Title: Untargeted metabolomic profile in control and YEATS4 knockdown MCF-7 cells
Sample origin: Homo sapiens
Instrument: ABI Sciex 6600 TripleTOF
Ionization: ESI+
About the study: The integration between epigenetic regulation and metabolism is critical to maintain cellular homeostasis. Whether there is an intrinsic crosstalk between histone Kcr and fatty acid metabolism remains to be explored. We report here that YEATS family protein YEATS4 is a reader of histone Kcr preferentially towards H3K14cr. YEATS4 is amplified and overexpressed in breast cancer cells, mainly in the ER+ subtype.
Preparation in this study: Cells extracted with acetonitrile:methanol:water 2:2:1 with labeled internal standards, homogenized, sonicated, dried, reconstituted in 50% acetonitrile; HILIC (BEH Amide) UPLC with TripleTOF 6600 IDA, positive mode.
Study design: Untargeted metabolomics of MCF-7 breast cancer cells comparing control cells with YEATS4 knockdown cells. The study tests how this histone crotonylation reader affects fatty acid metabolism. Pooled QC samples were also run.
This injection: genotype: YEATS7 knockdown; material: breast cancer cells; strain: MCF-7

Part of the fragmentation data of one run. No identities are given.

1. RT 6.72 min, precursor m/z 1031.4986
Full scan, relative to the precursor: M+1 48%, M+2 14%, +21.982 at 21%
strong (>30%): 375.242 578.325 1031.501
medium (5-30%): 292.114 366.150 489.279 657.260 740.379
weak (<5%): 204.094

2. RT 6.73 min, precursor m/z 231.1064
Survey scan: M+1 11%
strong (>30%): 70.067

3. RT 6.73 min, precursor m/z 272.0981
strong (>30%): 70.066 123.058 151.052 153.067 197.063
medium (5-30%): 75.028 95.065 125.074 169.065 171.083 179.050 181.996 197.183
weak (<5%): 55.991 68.051 69.069 77.911 83.062 88.898 93.069 94.066 94.897 97.060 99.137 104.108 105.062 107.067 111.077 121.098 124.055 125.953 126.966 134.076 136.082 147.119 165.983

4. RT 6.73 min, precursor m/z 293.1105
strong (>30%): 132.069 160.066
medium (5-30%): 74.062 86.061 88.041 114.059
weak (<5%): 102.056

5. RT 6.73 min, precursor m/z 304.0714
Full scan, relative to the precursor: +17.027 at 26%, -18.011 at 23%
strong (>30%): 132.069 160.066
medium (5-30%): 74.062 84.043 86.064 88.044 114.056 129.017 175.017 185.046 241.036 258.060
weak (<5%): 81.039 101.022 102.063 104.072 156.073 184.078 213.047 259.045 286.055

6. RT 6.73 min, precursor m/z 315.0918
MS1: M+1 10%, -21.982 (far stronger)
strong (>30%): 182.045 257.088 315.094
medium (5-30%): 70.067 71.055 72.084 82.054 84.042 97.080 124.941 125.052 129.065 134.063 136.039 138.051 149.100 152.071 154.011 156.029 166.076 167.072 168.070 181.045 185.042 213.081 237.110 238.256 238.866 239.066 244.116 250.948 251.962 255.059 258.238 262.062 271.096

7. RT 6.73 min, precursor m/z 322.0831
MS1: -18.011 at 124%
strong (>30%): 44.050 56.051 84.046 130.053 155.089 181.068
medium (5-30%): 70.073 85.043 109.082 110.063 113.037 119.030 129.018 131.055 136.043 140.032 142.035 144.043 146.023 147.025 153.067 154.071 156.071 157.026 158.029 167.072 175.028 182.047 184.013 185.040 193.041 199.076 241.034 259.059 277.103 305.202

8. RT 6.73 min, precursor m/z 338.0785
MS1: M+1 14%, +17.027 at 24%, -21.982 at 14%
strong (>30%): 181.064 263.041
medium (5-30%): 43.019 76.947 78.984 84.050 91.997 97.027 101.065 104.110 105.062 109.082 110.058 121.060 126.068 131.047 135.059 136.048 145.009 147.034 153.074 154.053 155.093 172.978 174.075 182.090 183.084 185.025 189.040 191.027 198.023 199.070 209.086 210.093 211.086 235.043

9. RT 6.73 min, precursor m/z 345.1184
strong (>30%): 127.089 173.096
medium (5-30%): 44.051 70.069 128.070 136.062 156.067 185.084
weak (<5%): 155.084

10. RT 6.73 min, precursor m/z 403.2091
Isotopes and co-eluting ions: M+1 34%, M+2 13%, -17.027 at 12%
strong (>30%): 175.123 403.207
medium (5-30%): 60.057 70.070 100.042 102.056 113.075 115.094 116.073 129.105 130.060 136.066 141.108 142.934 147.119 149.031 158.104 169.063 171.127 183.080 185.084 191.060 199.114 201.096 225.081 227.109 229.092 232.142 233.001 233.847 235.093 262.153 269.137 344.173 351.153 385.197

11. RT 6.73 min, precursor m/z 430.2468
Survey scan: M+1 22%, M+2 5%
strong (>30%): 129.105 186.131
medium (5-30%): 267.153 297.166 430.243
weak (<5%): 84.082 279.149 315.182

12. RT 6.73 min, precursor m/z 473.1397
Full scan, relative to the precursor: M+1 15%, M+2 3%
strong (>30%): 264.107 344.076
medium (5-30%): 184.080 246.037

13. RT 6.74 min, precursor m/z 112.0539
strong (>30%): 67.030 68.016 69.051 94.042 95.026 112.056
medium (5-30%): 40.022 42.037 43.019 43.985 45.072 45.949 46.994 50.944 52.010 52.909 54.085 56.018 56.966 62.028 62.893 69.943 71.025 71.929 73.035 74.059 76.076 77.954 80.915 82.058 83.059 84.064 85.062 88.887 89.946 91.013

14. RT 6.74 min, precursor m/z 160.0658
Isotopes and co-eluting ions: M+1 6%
strong (>30%): 55.054 56.054 58.996 70.996 100.080 114.038
medium (5-30%): 40.951 41.052 42.001 43.020 47.030 53.039 58.065 60.081 62.011 68.052 70.069 81.057 82.064 86.006 87.896 97.069 98.989 101.058 102.929 105.114 105.931 109.941 110.104 112.053 114.895 116.009 124.942 126.960 137.143 142.046

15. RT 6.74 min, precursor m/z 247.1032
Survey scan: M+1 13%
strong (>30%): 136.066
medium (5-30%): 56.049 84.050 148.067
weak (<5%): 102.056

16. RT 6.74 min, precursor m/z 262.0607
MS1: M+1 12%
strong (>30%): 86.099 136.067 184.975
medium (5-30%): 71.074 72.087 84.046 99.059 138.923 140.948 142.035 158.951 166.961 174.079 202.984 244.050 262.058
weak (<5%): 56.054 60.083 70.068 88.041 93.888 98.063 102.968 112.058 114.880 116.080 119.033 120.057 127.059 134.050 138.060 148.067 149.077 158.098 162.047 163.114

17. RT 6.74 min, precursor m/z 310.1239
strong (>30%): 70.066 76.022 78.019 84.048 118.013 130.052 164.021 213.129
medium (5-30%): 60.995 77.026 86.052 97.031 98.064 102.059 114.057 116.023 126.055 131.051 142.051 143.046 144.031 146.017 148.062 155.072 162.033 163.042 172.027 180.069 181.053 195.120 208.067 226.073 235.065 246.099 254.151 274.117

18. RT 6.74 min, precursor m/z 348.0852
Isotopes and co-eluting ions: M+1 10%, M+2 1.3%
strong (>30%): 136.066
weak (<5%): 97.031

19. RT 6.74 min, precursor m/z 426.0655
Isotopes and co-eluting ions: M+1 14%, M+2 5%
strong (>30%): 136.066
medium (5-30%): 97.031

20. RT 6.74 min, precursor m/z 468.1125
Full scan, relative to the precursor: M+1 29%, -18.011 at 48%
strong (>30%): 136.064
medium (5-30%): 97.030 158.049 235.007 348.082 370.068
weak (<5%): 250.099

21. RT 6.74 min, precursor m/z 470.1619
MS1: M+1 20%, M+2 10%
strong (>30%): 130.052 136.069 179.056 208.069 226.081 238.081 256.086 274.110 291.073 311.076 348.084 386.116 434.144
medium (5-30%): 70.067 81.035 97.029 110.062 127.042 128.070 137.061 142.048 158.045 162.029 168.050 180.073 194.081 214.022 239.049 243.059 245.070 247.074 331.102 370.063 372.069 416.121 452.160

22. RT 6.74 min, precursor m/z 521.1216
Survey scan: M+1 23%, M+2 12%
strong (>30%): 243.053 245.068 277.066
medium (5-30%): 74.009 76.042 130.057 140.022 142.036 158.036 170.053 177.036 184.013 186.026 193.072 197.049 198.021 202.016 208.069 211.076 215.053 227.071 232.018 256.095 259.052 276.210 316.261 318.073 343.048 371.048 386.128 400.090 418.087 446.096 496.421

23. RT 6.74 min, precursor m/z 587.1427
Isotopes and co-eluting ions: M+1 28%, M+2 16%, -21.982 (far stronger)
strong (>30%): 458.094 587.149
medium (5-30%): 243.050 245.066 314.038 569.132
weak (<5%): 55.054 70.073 107.997 150.029 157.135 158.033 170.033 184.112 189.113 190.172 203.858 215.060 247.961 259.036 277.059 278.077 296.094 324.691 362.066 386.003 389.049 401.074 415.159 418.076 421.090 446.090 465.126 542.112 570.105 585.346

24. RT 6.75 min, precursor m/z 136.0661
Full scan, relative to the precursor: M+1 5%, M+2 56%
strong (>30%): 119.040 136.067
medium (5-30%): 67.034 92.027 94.042 109.054

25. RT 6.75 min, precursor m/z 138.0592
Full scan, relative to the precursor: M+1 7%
strong (>30%): 41.040 96.047
medium (5-30%): 42.035 43.019 67.046 68.051 69.035 78.035 80.051 82.067 119.040 136.071

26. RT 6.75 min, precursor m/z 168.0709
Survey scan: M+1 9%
strong (>30%): 96.045
medium (5-30%): 45.037 53.042 68.051 69.035 81.033 94.070 95.063 138.058

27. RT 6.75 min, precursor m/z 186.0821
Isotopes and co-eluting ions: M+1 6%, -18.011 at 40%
strong (>30%): 96.048 98.063 138.057
medium (5-30%): 43.018 53.039 55.054 56.051 60.046 61.031 68.051 69.034 70.066 72.046 80.050 81.038 83.016 84.043 97.030 108.049 109.030 126.059 144.068
weak (<5%): 42.035 82.028 86.096 99.043

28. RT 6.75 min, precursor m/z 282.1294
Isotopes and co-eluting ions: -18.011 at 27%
strong (>30%): 56.051 74.061 85.032 102.059 120.068
medium (5-30%): 59.050 61.030 69.035 71.050 73.030 84.047 86.061 88.041 91.040 96.047 97.034 98.061 99.042 109.030 110.062 112.045 126.057 127.042 132.069 136.066 138.060 144.068 145.057 162.083 170.084 186.083 198.086 200.103 202.082 204.032 246.105

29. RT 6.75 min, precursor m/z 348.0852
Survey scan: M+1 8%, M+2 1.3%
strong (>30%): 136.067
medium (5-30%): 97.031

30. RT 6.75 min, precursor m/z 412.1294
strong (>30%): 136.067

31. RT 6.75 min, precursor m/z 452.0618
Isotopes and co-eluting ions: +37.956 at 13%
strong (>30%): 136.066
medium (5-30%): 126.060 249.122
weak (<5%): 104.105 138.058 144.070 204.099

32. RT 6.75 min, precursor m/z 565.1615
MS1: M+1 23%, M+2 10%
strong (>30%): 436.111 490.122
medium (5-30%): 177.038 211.025 231.051 235.029 258.067 260.080 286.036 290.036 333.084 361.072 565.159
weak (<5%): 76.040 226.090

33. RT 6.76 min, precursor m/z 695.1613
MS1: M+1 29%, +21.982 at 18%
strong (>30%): 348.082 427.014
medium (5-30%): 136.067
weak (<5%): 525.073

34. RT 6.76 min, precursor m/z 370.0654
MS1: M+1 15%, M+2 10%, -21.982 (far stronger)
strong (>30%): 84.046 119.012 120.969 130.055 158.045 250.101
medium (5-30%): 66.084 85.088 97.030 101.068 110.068 126.081 127.050 132.008 136.066 147.083 148.068 168.080 175.981 195.085 197.859 202.044 217.088 220.085 235.007 236.036 236.883 241.087 243.250 243.888 244.200 248.120 254.066 268.108 272.094 290.108

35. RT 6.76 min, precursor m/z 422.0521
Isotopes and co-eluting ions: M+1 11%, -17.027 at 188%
strong (>30%): 97.031

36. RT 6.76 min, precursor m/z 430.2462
strong (>30%): 97.030 129.106 186.130
medium (5-30%): 84.082 267.154 297.169 315.182 333.187 430.250
weak (<5%): 116.073 227.080 279.159

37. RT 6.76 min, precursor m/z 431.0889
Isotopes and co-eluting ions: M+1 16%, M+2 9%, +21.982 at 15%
strong (>30%): 112.052
medium (5-30%): 81.035 129.103 130.108 136.020 186.131 187.132 204.048
weak (<5%): 84.085 116.071 194.109 297.169 298.170

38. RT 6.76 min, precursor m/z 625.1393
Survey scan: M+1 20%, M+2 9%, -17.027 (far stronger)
strong (>30%): 204.095
medium (5-30%): 97.031 138.060 168.072 186.082 405.025

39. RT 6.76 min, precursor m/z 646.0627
strong (>30%): 427.011 442.977
medium (5-30%): 534.028 646.068

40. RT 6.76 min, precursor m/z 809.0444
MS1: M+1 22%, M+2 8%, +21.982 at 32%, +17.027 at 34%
strong (>30%): 97.030 405.022
medium (5-30%): 274.986 292.997 307.044 325.061 442.980 484.993 501.053 809.041
